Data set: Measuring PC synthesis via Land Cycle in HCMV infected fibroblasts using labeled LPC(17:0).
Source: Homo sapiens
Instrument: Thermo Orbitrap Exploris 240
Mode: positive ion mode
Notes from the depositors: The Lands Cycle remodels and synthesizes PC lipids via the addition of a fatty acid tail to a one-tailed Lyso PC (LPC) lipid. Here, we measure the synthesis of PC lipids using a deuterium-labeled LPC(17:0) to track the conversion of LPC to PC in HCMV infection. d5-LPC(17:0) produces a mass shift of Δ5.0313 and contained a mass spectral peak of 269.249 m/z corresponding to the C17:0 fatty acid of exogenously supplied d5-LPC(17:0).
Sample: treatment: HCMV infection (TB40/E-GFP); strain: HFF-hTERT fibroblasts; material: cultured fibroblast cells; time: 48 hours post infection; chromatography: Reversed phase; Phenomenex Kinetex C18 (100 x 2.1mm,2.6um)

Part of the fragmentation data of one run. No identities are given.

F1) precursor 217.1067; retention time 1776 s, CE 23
133.0070 24
155.0700 23
171.0638 23
190.9990 25
217.1059 100

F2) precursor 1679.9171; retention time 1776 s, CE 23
264.1193 92
268.6849 100
281.7951 94
295.0739 91
313.7875 85
377.8798 86
454.8564 83
628.9241 88

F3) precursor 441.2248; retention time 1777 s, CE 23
134.0996 3
178.0933 4
245.7242 4
276.0646 4
441.2243 100

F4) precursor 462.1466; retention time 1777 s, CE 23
84.0078 49
85.9273 39
143.1754 41
201.8343 56
202.0656 100
233.8284 42
242.1728 48
301.1142 40
315.8911 39
363.2678 50
449.2493 45

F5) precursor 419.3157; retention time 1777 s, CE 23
98.9110 71
99.1334 76
104.0409 70
157.2002 69
181.0044 70
228.9413 100
241.2382 77
248.9250 79
399.7922 93
404.0801 73

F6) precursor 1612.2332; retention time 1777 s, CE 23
164.2783 79
179.7744 100
206.5771 86
224.9337 89
318.2358 76
479.7282 78
970.6439 93
1062.5295 90

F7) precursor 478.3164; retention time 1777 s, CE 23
69.0286 84
143.9155 74
406.4406 100
466.2432 79

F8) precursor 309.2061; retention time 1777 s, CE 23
65.9716 94
143.8418 100
249.8809 87
276.2158 85

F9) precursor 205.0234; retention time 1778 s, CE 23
79.0711 7
82.9409 7
88.9782 16
199.8268 8
202.0658 17
205.0232 100

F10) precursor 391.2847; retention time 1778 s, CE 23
66.0456 74
100.0510 100
104.9313 77
227.0361 96
330.7828 85

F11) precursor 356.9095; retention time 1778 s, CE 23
53.3877 94
84.3026 90
86.3051 100
89.2228 98
129.3676 93
135.5013 92
177.2229 86
253.6580 97

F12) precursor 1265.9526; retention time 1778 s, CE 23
181.8498 84
273.1732 87
275.1433 95
376.3784 100
464.4578 91
523.4464 90

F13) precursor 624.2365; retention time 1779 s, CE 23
88.9778 74
119.8469 100
301.3373 73
360.9819 64
476.4698 90
482.3807 85

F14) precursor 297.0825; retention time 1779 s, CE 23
77.6172 92
87.6816 77
146.5793 84
160.8863 83
167.0169 100
215.3460 92

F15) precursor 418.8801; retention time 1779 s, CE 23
72.0208 63
216.0584 72
221.0478 67
316.7298 67
350.8938 100
404.9634 58

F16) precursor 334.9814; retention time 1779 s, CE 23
64.0578 76
88.9781 74
110.9810 63
176.2030 72
200.0640 64
205.0232 100
232.8521 64
303.8681 69

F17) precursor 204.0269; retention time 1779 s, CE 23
173.9255 9
195.1800 10
204.0267 100

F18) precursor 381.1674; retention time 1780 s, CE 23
54.9785 5
85.9996 6
202.0656 11
213.0899 6
261.8246 6
381.1673 100

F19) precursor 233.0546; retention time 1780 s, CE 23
59.0827 13
97.9244 14
162.9359 14
214.9178 18
233.0544 100

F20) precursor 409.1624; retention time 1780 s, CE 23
77.9456 28
83.8802 27
98.8552 29
129.9811 29
400.7486 30
409.1619 100

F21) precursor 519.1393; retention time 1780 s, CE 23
86.9797 58
123.8867 59
143.8131 61
175.9823 61
180.8058 66
237.7769 57
281.0516 73
299.0610 100
322.8174 57
347.1173 64
455.2363 56

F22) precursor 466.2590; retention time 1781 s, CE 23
58.9646 81
119.9524 100
175.8121 81
208.2659 88
333.7092 87

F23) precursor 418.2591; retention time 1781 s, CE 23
54.8272 88
73.0980 87
101.5036 100
147.3444 94
183.9102 92
229.2548 100

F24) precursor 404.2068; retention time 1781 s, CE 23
122.0492 77
164.9936 65
202.0888 100
251.2907 71
268.7688 65
318.7891 59
372.9501 89
391.0795 66

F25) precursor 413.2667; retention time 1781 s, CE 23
71.0519 13
145.0185 13
183.9571 12
246.7611 14
413.2660 100

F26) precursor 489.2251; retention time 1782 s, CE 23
72.0624 7
187.8605 7
295.9148 8
451.2800 6
489.2252 100

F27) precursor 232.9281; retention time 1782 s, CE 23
52.9210 97
55.5632 82
57.3679 91
62.2427 91
70.6532 82
168.3015 89
184.3058 100

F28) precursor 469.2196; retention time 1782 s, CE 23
55.8950 37
57.9170 35
202.0657 50
247.1593 44
281.0603 35
375.8145 38
376.4284 37
466.7434 38
469.2196 100

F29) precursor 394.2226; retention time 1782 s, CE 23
73.3064 96
73.8662 86
88.9784 100
106.5826 86
165.2539 84
280.0697 83

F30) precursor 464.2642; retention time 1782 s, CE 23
50.0237 72
100.9074 78
185.8315 100
220.1148 81

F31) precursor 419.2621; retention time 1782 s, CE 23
168.8080 87
229.1361 82
230.7873 83
284.9646 73
300.1418 100
306.2389 90
319.7864 97
361.6831 81

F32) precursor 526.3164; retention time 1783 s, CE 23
59.5200 100
62.7160 95
66.0550 90
68.1822 87
71.6561 84
123.2434 93
128.7971 87
246.7354 83
253.3679 88
264.3698 91
270.4168 82
278.1903 100

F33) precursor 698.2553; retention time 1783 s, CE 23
95.9858 56
106.1433 52
113.0631 60
132.9609 57
175.1515 65
221.0849 83
239.0947 69
295.1035 100
369.1219 90

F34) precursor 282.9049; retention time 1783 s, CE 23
137.9205 89
153.8751 100
280.3122 96

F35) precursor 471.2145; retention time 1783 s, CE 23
101.1005 23
136.0563 24
163.9316 22
168.9386 20
202.0890 46
258.7260 23
471.2159 100

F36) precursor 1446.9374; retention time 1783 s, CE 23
169.8401 79
228.0371 88
347.9786 88
456.4629 90
472.3069 87
652.9614 90
816.5334 100

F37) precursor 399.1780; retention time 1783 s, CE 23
53.9475 2
101.0059 3
182.0235 2
213.9323 2
245.8149 3
377.0860 2
399.1778 100

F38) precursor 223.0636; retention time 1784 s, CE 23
49.9629 14
207.0337 18
223.0639 100

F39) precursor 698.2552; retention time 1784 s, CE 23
76.9656 98
77.9688 93
93.0971 88
125.8908 86
248.9685 96
573.5770 100
617.5734 95

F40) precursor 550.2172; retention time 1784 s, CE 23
61.0165 85
67.9452 77
155.1897 84
162.9829 68
163.9024 72
309.1710 70
371.3336 77
494.7028 86
529.0597 100
